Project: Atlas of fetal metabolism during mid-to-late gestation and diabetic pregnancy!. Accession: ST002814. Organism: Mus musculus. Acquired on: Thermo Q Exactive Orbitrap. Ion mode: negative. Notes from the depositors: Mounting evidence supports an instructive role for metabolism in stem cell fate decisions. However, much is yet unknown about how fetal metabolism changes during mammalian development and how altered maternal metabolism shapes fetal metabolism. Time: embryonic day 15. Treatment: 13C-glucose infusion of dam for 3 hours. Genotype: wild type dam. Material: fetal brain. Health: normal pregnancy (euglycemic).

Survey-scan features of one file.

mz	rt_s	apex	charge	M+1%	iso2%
166.0166	473	9.9e4	-	-	-
191.0655	473	8.6e4	-	-	-
271.0599	473	8.0e4	-	-	-
99.0437	473	7.1e4	-	-	-
305.9384	473	7.0e4	-	-	-
321.0651	473	6.7e4	-	-	-
797.2225	473	6.4e4	-	-	-
358.0900	473	6.1e4	-	-	-
322.0681	473	5.9e4	-	-	-
129.5394	473	5.5e4	-	-	-
204.0503	473	5.3e4	-	-	-
96.9637	473	4.9e4	-	-	-
295.0928	473	4.6e4	-	-	-
192.0690	473	3.8e4	-	-	-
293.0420	473	3.4e4	-	-	-
314.1113	473	3.0e4	-	-	-
302.0983	473	2.8e4	-	-	-
147.0417	476	2.1e5	-	-	-
320.0613	476	1.5e5	-	-	-
152.0007	476	1.5e5	-	-	-
146.0658	476	1.3e5	-	-	-
146.0701	476	9.8e4	-	-	-
313.1278	476	7.2e4	-	-	-
146.0314	476	6.6e4	-	-	-
148.0752	476	4.1e4	-	-	-
140.0703	476	3.7e4	-	-	-
102.0434	476	3.6e4	-	-	-
153.0655	476	2.4e4	-	-	-
134.0351	479	1.8e5	-	-	-
148.0028	479	1.8e5	-	-	-
96.9424	479	1.7e5	-	-	-
243.9554	479	1.7e5	-	-	-
96.9790	479	1.6e5	-	-	-
146.9999	479	1.5e5	-	-	-
105.0646	479	1.1e5	-	-	-
293.0986	479	9.7e4	-	-	-
96.9648	479	9.3e4	-	-	-
361.1006	479	8.7e4	-	-	-
96.9709	479	8.6e4	-	-	-
146.0537	479	6.9e4	-	-	-
672.2065	479	6.4e4	-	-	-
637.1908	479	6.3e4	-	-	-
214.0819	479	5.9e4	-	-	-
454.1255	479	5.8e4	-	-	-
167.0337	479	5.7e4	-	-	-
169.0299	479	5.4e4	-	-	-
294.1016	479	5.3e4	-	-	-
213.9645	479	4.9e4	-	-	-
469.1244	479	4.9e4	-	-	-
250.0925	479	4.7e4	-	-	-
214.1291	479	4.4e4	-	-	-
243.0744	479	3.5e4	-	-	-
102.0268	479	3.5e4	-	-	-
266.0408	479	3.2e4	-	-	-
148.0630	479	3.0e4	-	-	-
281.2480	479	2.8e4	-	-	-
821.2648	479	2.7e4	-	-	-
96.9936	482	2.1e5	-	-	-
228.0632	482	2.0e5	-	-	-
168.0268	482	1.7e5	-	-	-
247.0927	482	1.3e5	-	-	-
98.9724	482	1.2e5	-	-	-
96.9715	482	1.1e5	-	-	-
659.2295	482	1.1e5	1	64	88
294.0505	482	9.8e4	-	-	-
548.1894	482	8.6e4	-	-	-
295.1049	482	7.3e4	-	-	-
476.1635	482	7.2e4	-	-	-
477.1671	482	6.8e4	-	-	-
695.2424	482	6.7e4	-	-	-
306.0134	482	6.3e4	-	-	-
96.9558	482	5.7e4	-	-	-
96.9810	482	5.5e4	-	-	-
242.0790	482	5.5e4	-	-	-
512.1760	482	4.9e4	-	-	-
337.1275	482	4.5e4	-	-	-
479.1735	482	4.5e4	-	-	-
544.1659	482	3.8e4	-	-	-
244.0979	485	1.9e5	-	-	-
244.0148	485	1.4e5	-	-	-
154.0259	485	1.3e5	-	-	-
146.0368	485	1.2e5	-	-	-
226.0476	485	1.1e5	-	-	-
149.0484	485	7.7e4	-	-	-
245.0556	485	7.3e4	-	-	-
146.0346	485	7.1e4	-	-	-
180.9509	485	5.9e4	-	-	-
478.1701	485	5.8e4	-	-	-
170.0331	485	5.6e4	-	-	-
357.1536	485	5.4e4	-	-	-
144.9741	485	5.1e4	-	-	-
349.1195	485	4.6e4	-	-	-
182.0304	485	4.4e4	-	-	-
244.0826	485	4.0e4	-	-	-
316.0832	485	3.9e4	-	-	-
217.0819	485	3.1e4	-	-	-
164.9540	485	2.4e4	-	-	-
174.0551	488	2.1e5	-	-	-
178.0532	488	1.9e5	-	-	-
166.0282	488	1.9e5	-	-	-
343.0899	488	1.1e5	-	-	-
343.1262	488	1.1e5	-	-	-
182.9881	488	1.0e5	-	-	-
132.0116	488	9.4e4	-	-	-
397.1285	488	7.9e4	-	-	-
283.0972	488	7.6e4	-	-	-
382.0994	488	5.7e4	-	-	-
115.0385	488	4.9e4	-	-	-
315.0799	488	4.9e4	-	-	-
105.9345	488	4.1e4	-	-	-
134.9598	488	3.8e4	-	-	-
213.0159	488	3.8e4	-	-	-
184.9328	488	3.7e4	-	-	-
244.1053	488	3.6e4	-	-	-
317.0870	488	3.4e4	-	-	-
116.0451	488	3.0e4	-	-	-
504.1585	488	2.8e4	-	-	-
317.1111	488	2.6e4	-	-	-
272.0534	491	1.1e5	-	-	-
132.0690	491	8.6e4	-	-	-
96.9435	491	8.5e4	-	-	-
142.0496	491	7.6e4	-	-	-
132.0233	491	6.2e4	-	-	-
482.1201	491	4.3e4	-	-	-
267.0718	491	3.6e4	-	-	-
174.0225	494	1.8e5	-	-	-
315.0952	494	1.4e5	-	-	-
174.0586	494	1.1e5	-	-	-
182.9351	494	1.0e5	-	-	-
132.0133	494	8.8e4	-	-	-
196.0212	494	7.1e4	-	-	-
132.0340	494	6.9e4	-	-	-
131.9897	494	5.8e4	-	-	-
316.0988	494	5.2e4	-	-	-
182.9293	494	3.4e4	-	-	-
133.0259	494	3.2e4	-	-	-
131.0336	497	1.4e5	-	-	-
159.0285	497	1.3e5	-	-	-
174.0761	497	1.0e5	-	-	-
236.0766	497	4.7e4	-	-	-
329.0599	497	4.0e4	-	-	-
269.0887	497	3.2e4	-	-	-
326.1097	497	2.8e4	-	-	-
305.0467	500	1.5e5	-	-	-
354.0715	500	1.3e5	-	-	-
385.0619	500	1.2e5	-	-	-
162.0395	500	1.1e5	-	-	-
243.0978	500	5.4e4	-	-	-
154.0110	500	5.3e4	-	-	-
191.0466	500	5.1e4	-	-	-
357.0815	500	5.0e4	-	-	-
341.1079	500	4.4e4	-	-	-
620.1360	500	4.1e4	-	-	-
319.0620	500	4.0e4	-	-	-
162.0218	500	3.5e4	-	-	-
634.1513	500	2.4e4	-	-	-
102.0627	500	2.3e4	-	-	-
176.0195	500	2.2e4	-	-	-
117.0536	500	1.8e4	-	-	-
428.0258	503	2.1e5	-	-	-
307.0535	503	1.3e5	-	-	-
183.0283	503	1.1e5	-	-	-
478.0891	503	1.1e5	-	-	-
306.0507	503	1.0e5	-	-	-
318.0586	503	9.7e4	-	-	-
558.0625	503	8.7e4	-	-	-
182.9713	503	7.8e4	-	-	-
659.1119	503	6.7e4	-	-	-
549.0992	503	6.5e4	-	-	-
191.0884	503	6.5e4	-	-	-
185.0269	503	3.8e4	-	-	-
129.0020	503	3.0e4	-	-	-
208.0454	503	3.0e4	-	-	-
129.0572	503	3.0e4	-	-	-
209.1099	503	3.0e4	-	-	-
144.0288	503	2.7e4	-	-	-
206.0119	503	2.5e4	-	-	-
94.9691	503	2.1e4	-	-	-
280.1031	506	2.1e5	-	-	-
274.1040	506	1.2e5	-	-	-
224.0225	506	9.6e4	-	-	-
248.9831	506	8.8e4	-	-	-
192.9871	506	8.3e4	-	-	-
427.0523	506	7.5e4	-	-	-
194.0115	506	7.2e4	-	-	-
409.0421	506	6.6e4	-	-	-
260.0228	506	5.3e4	-	-	-
349.0395	506	5.2e4	-	-	-
147.0088	506	3.8e4	-	-	-
445.0510	506	3.7e4	-	-	-
80.9733	506	3.4e4	-	-	-
404.9897	506	2.3e4	-	-	-
224.0820	506	2.2e4	-	-	-
218.0298	506	2.1e4	-	-	-
137.0262	506	1.7e4	-	-	-
393.0938	510	1.2e5	-	-	-
385.0502	510	1.0e5	-	-	-
698.1339	510	7.7e4	-	-	-
191.0098	510	5.2e4	-	-	-
337.0406	510	4.0e4	-	-	-
355.0510	510	4.0e4	-	-	-
399.0406	510	2.7e4	-	-	-
382.9946	510	2.3e4	-	-	-
131.0222	510	1.9e4	-	-	-
128.9800	510	1.9e4	-	-	-
210.0173	513	1.2e5	-	-	-
443.0453	513	1.2e5	-	-	-
229.0822	513	9.0e4	-	-	-
209.9947	513	8.9e4	-	-	-
517.1108	513	8.8e4	-	-	-
210.0194	513	8.0e4	-	-	-
593.0768	513	7.6e4	-	-	-
362.0309	513	7.3e4	-	-	-
604.1286	513	6.4e4	-	-	-
313.0033	513	5.7e4	-	-	-
839.0906	513	4.5e4	-	-	-
144.0051	513	4.4e4	-	-	-
210.0148	513	4.1e4	-	-	-
190.9499	513	4.0e4	-	-	-
390.9805	513	3.9e4	-	-	-
231.9974	513	3.6e4	-	-	-
147.0237	513	3.6e4	-	-	-
417.0513	513	3.1e4	-	-	-
91.0297	513	3.0e4	-	-	-
294.9928	513	3.0e4	-	-	-
111.0185	513	2.9e4	-	-	-
305.5430	513	2.7e4	-	-	-
128.9788	513	2.2e4	-	-	-
241.2167	513	1.8e4	-	-	-
230.9854	513	1.6e4	-	-	-
171.0764	513	1.6e4	-	-	-
613.1383	516	1.9e5	1	28	10
258.0378	516	1.9e5	-	-	-
166.0133	516	1.9e5	-	-	-
316.0335	516	1.9e5	-	-	-
612.0926	516	1.9e5	1	26	-
130.0608	516	1.7e5	-	-	-
171.0400	516	1.6e5	-	-	-
211.0247	516	1.5e5	-	-	-
611.0891	516	1.3e5	-	-	-
466.0004	516	9.9e4	1	28	-
628.0553	516	6.2e4	-	-	-
429.0310	516	5.7e4	-	-	-
319.0426	516	5.5e4	-	-	-
122.0233	516	5.4e4	-	-	-
341.0034	516	5.4e4	-	-	-
146.9823	516	4.8e4	-	-	-
288.0052	516	4.8e4	-	-	-
147.0225	516	3.8e4	-	-	-
94.9915	516	3.4e4	-	-	-
448.0037	516	3.3e4	-	-	-
616.1482	516	2.9e4	-	-	-
184.8949	516	2.8e4	-	-	-
364.9839	516	1.9e4	-	-	-
94.9548	516	1.8e4	-	-	-
562.0819	519	1.6e5	-	-	-
243.0267	519	1.2e5	-	-	-
171.9996	519	1.1e5	-	-	-
364.0266	519	9.6e4	-	-	-
120.0280	519	8.9e4	-	-	-
210.0624	519	7.6e4	-	-	-
202.0711	519	6.0e4	-	-	-
360.0153	519	4.5e4	-	-	-
317.0271	519	4.3e4	-	-	-
400.0549	519	4.0e4	-	-	-
290.9670	519	3.2e4	-	-	-
447.9894	519	2.8e4	-	-	-
115.0490	522	1.8e5	-	-	-
193.0269	522	1.6e5	-	-	-
373.0286	522	9.2e4	-	-	-
150.0386	522	5.7e4	-	-	-
146.9804	522	4.9e4	-	-	-
312.0249	522	4.8e4	-	-	-
514.0481	522	4.8e4	-	-	-
147.0753	522	4.7e4	-	-	-
131.0247	522	2.9e4	-	-	-
339.0562	522	2.8e4	-	-	-
194.9048	522	2.2e4	-	-	-
78.9391	522	2.2e4	-	-	-
182.9485	522	1.9e4	-	-	-
275.0441	522	1.8e4	-	-	-
139.9678	525	1.7e5	-	-	-
219.9771	525	1.7e5	-	-	-
398.1294	525	1.3e5	-	-	-
633.0846	525	1.1e5	-	-	-
774.1037	525	1.0e5	-	-	-
140.0022	525	9.8e4	-	-	-
915.1218	525	8.0e4	-	-	-
183.0302	525	7.0e4	-	-	-
323.0769	525	6.9e4	-	-	-
139.9975	525	5.5e4	-	-	-
567.0394	525	5.3e4	-	-	-
708.0586	525	4.0e4	-	-	-
330.0700	525	3.4e4	-	-	-
161.9925	529	1.8e5	-	-	-
141.0076	529	1.4e5	-	-	-
182.9548	529	7.7e4	-	-	-
172.0238	529	5.6e4	-	-	-
195.9683	529	5.4e4	-	-	-
223.9931	529	5.3e4	-	-	-
180.0033	529	4.9e4	-	-	-
350.0486	529	3.0e4	-	-	-
332.0380	529	2.9e4	-	-	-
464.0954	529	2.8e4	-	-	-
467.0897	529	1.9e4	-	-	-
340.9966	532	1.5e5	-	-	-
986.1248	532	1.2e5	-	-	-
585.0513	532	1.1e5	-	-	-
726.0696	532	7.7e4	-	-	-
347.0389	532	7.7e4	-	-	-
179.9905	532	6.4e4	-	-	-
302.9997	532	3.6e4	-	-	-
539.1480	532	3.2e4	-	-	-
136.9900	532	2.9e4	-	-	-
144.9662	532	2.5e4	-	-	-
103.0297	535	1.9e5	-	-	-
233.0771	535	1.8e5	-	-	-
407.1062	535	1.6e5	-	-	-
149.0264	535	1.4e5	-	-	-
260.0882	535	1.3e5	-	-	-
447.0944	535	1.1e5	-	-	-
351.0988	535	9.7e4	-	-	-
139.9875	535	9.6e4	-	-	-
295.0805	535	9.3e4	-	-	-
295.9657	535	8.6e4	-	-	-
161.0078	535	7.0e4	-	-	-
274.1402	535	6.3e4	-	-	-
177.0394	535	4.2e4	-	-	-
464.0045	535	4.0e4	-	-	-
317.1455	535	3.7e4	-	-	-
160.0237	535	3.4e4	-	-	-
207.0443	535	2.9e4	-	-	-
492.1172	535	2.6e4	-	-	-
296.0074	535	1.8e4	-	-	-
253.0493	538	2.1e5	1	27	26
361.0059	538	2.1e5	-	-	-
303.0939	538	2.0e5	-	-	-
661.0444	538	1.5e5	-	-	-
342.0561	538	1.5e5	-	-	-
520.0253	538	1.4e5	-	-	-
139.9942	538	1.3e5	-	-	-
398.0517	538	1.0e5	-	-	-
322.0441	538	9.6e4	-	-	-
201.0507	538	9.4e4	-	-	-
483.0755	538	8.1e4	-	-	-
240.0175	538	7.3e4	-	-	-
276.0830	538	7.3e4	-	-	-
140.0214	538	7.0e4	-	-	-
362.0783	538	6.8e4	-	-	-
210.0327	538	5.1e4	-	-	-
215.0319	538	5.0e4	-	-	-
417.1868	538	4.9e4	-	-	-
231.0266	538	4.8e4	-	-	-
371.0826	538	4.4e4	-	-	-
210.0069	538	4.1e4	-	-	-
159.0651	538	2.9e4	-	-	-
78.9652	538	2.6e4	-	-	-
364.0643	541	2.0e5	-	-	-
400.9885	541	1.9e5	-	-	-
297.9547	541	1.7e5	-	-	-
103.0022	541	1.6e5	-	-	-
230.0143	541	1.6e5	-	-	-
117.0086	541	1.5e5	-	-	-
231.0178	541	1.3e5	-	-	-
319.0358	541	1.3e5	-	-	-
232.0211	541	1.2e5	-	-	-
140.0171	541	1.2e5	-	-	-
281.9359	541	8.8e4	-	-	-
400.0406	541	8.7e4	-	-	-
379.0678	541	8.3e4	-	-	-
396.0812	541	6.7e4	-	-	-
336.0688	541	6.6e4	-	-	-
145.0606	541	5.4e4	-	-	-
260.1244	541	5.1e4	-	-	-
233.0244	541	5.1e4	-	-	-
135.0445	541	4.9e4	-	-	-
198.0162	541	4.2e4	-	-	-
234.0279	541	4.0e4	-	-	-
194.9959	541	3.8e4	-	-	-
96.9644	541	3.7e4	-	-	-
113.0230	541	3.1e4	-	-	-
93.0163	541	2.3e4	-	-	-
203.0662	544	2.1e5	-	-	-
259.9701	544	2.1e5	-	-	-
252.9235	544	2.0e5	-	-	-
357.9466	544	2.0e5	-	-	-
394.0664	544	1.7e5	-	-	-
291.0118	544	1.5e5	-	-	-
122.9055	544	1.4e5	-	-	-
96.9933	544	1.4e5	-	-	-
96.9776	544	1.2e5	-	-	-
320.9799	544	1.2e5	-	-	-
96.9573	544	1.1e5	-	-	-
252.0384	544	1.1e5	-	-	-
96.9649	544	1.1e5	-	-	-
201.0370	544	1.0e5	-	-	-
362.9953	544	1.0e5	-	-	-
163.0236	544	1.0e5	-	-	-
318.9881	544	9.4e4	-	-	-
326.9879	544	9.3e4	-	-	-
